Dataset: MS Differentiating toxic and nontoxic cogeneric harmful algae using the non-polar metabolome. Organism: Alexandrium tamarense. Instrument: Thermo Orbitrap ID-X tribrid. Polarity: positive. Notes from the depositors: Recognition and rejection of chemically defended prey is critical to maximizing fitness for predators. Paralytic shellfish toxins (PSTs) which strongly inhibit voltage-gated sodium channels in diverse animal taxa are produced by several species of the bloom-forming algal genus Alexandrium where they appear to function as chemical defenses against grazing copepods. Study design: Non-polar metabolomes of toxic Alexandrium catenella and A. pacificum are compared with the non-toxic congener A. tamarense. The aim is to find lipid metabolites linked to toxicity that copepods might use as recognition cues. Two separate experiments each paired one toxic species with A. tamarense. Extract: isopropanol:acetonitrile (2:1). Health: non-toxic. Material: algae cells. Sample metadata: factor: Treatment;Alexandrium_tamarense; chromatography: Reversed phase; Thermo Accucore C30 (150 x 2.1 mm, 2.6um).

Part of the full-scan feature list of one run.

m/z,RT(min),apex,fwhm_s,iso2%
608.473,2.56,1.0e6,3,-
891.559,2.56,5.4e5,3,-
744.583,2.56,4.5e5,3,-
882.609,2.56,4.5e5,4,-
841.579,2.56,3.6e5,4,-
714.446,2.57,3.0e6,3,6
405.357,2.57,1.1e6,3,-
628.473,2.57,8.4e5,3,14
450.415,2.57,6.7e5,3,-
934.553,2.57,6.0e5,3,-
622.489,2.57,3.9e5,3,-
386.327,2.57,3.8e5,4,-
1110.621,2.57,3.7e5,4,-
492.462,2.57,3.6e5,2,-
522.204,2.57,3.6e5,3,-
668.489,2.57,3.4e5,8,-
422.384,2.58,2.5e6,4,-
804.562,2.58,2.5e6,8,-
830.578,2.58,1.7e6,6,-
802.477,2.58,1.4e6,3,-
312.326,2.58,1.1e6,4,-
864.583,2.58,1.1e6,6,19
427.339,2.58,9.8e5,3,-
863.615,2.58,5.3e5,3,-
881.648,2.58,3.9e5,3,-
1050.688,2.58,3.6e5,3,-
658.468,2.58,3.5e5,4,-
848.588,2.59,1.3e6,5,26
922.552,2.59,5.9e5,3,53
1004.719,2.59,5.4e5,3,-
834.610,2.59,5.1e5,4,-
640.457,2.59,4.4e5,7,-
700.455,2.59,4.4e5,3,-
730.526,2.59,3.9e5,5,-
642.473,2.59,3.4e5,5,-
974.584,2.60,2.0e6,4,-
396.326,2.60,1.3e6,3,-
702.494,2.60,1.0e6,3,-
972.549,2.60,5.8e5,4,-
898.641,2.60,5.6e5,2,-
1016.630,2.60,5.2e5,3,-
1880.026,2.60,4.6e5,3,72
700.557,2.60,4.5e5,3,-
605.420,2.60,4.5e5,4,-
311.237,2.60,3.9e5,3,-
792.563,2.60,3.8e5,3,-
754.526,2.60,3.5e5,7,-
852.599,2.61,2.4e6,4,-
1875.071,2.61,2.2e6,3,72
578.406,2.61,2.2e6,3,-
766.526,2.61,1.7e6,4,14
828.584,2.61,9.2e5,4,-
776.568,2.61,6.7e5,3,-
546.437,2.61,6.2e5,4,-
850.565,2.61,5.3e5,4,-
656.531,2.61,5.0e5,3,-
1030.646,2.61,3.3e5,3,-
378.358,2.61,1.9e6,3,-
361.331,2.61,1.5e6,3,-
826.604,2.61,1.3e6,4,10
678.494,2.61,1.1e6,4,-
383.313,2.61,7.2e5,3,-
828.547,2.61,6.9e5,3,-
749.797,2.61,5.7e5,3,-
706.526,2.61,5.5e5,3,-
564.447,2.61,5.4e5,3,-
780.599,2.61,5.1e5,2,-
406.389,2.61,5.0e5,3,-
296.295,2.61,4.4e5,2,-
293.248,2.61,3.4e5,3,-
806.557,2.62,2.8e6,3,15
436.342,2.62,2.4e6,3,-
478.389,2.62,1.4e6,3,-
492.405,2.62,7.4e5,3,-
683.450,2.62,6.6e5,4,-
748.572,2.62,4.3e5,3,-
450.379,2.62,4.3e5,4,-
767.509,2.62,3.9e5,3,93
776.439,2.62,3.7e5,3,-
744.541,2.63,2.9e6,3,-
363.335,2.63,2.1e6,3,-
413.266,2.63,1.7e6,3,-
478.410,2.63,1.1e6,3,-
455.334,2.63,1.1e6,3,-
385.390,2.63,9.4e5,3,-
753.612,2.63,8.4e5,2,-
826.532,2.63,7.5e5,3,-
386.410,2.63,7.1e5,2,-
612.505,2.63,6.9e5,3,-
342.350,2.63,6.3e5,3,-
416.374,2.63,6.2e5,3,-
643.436,2.63,5.3e5,4,-
745.559,2.63,4.1e5,2,-
726.494,2.63,3.3e5,4,-
936.569,2.64,3.1e6,3,17
877.543,2.64,1.1e6,3,-
848.513,2.64,9.4e5,3,-
1878.089,2.64,8.7e5,2,-
798.588,2.64,6.8e5,7,-
704.684,2.64,5.8e5,2,-
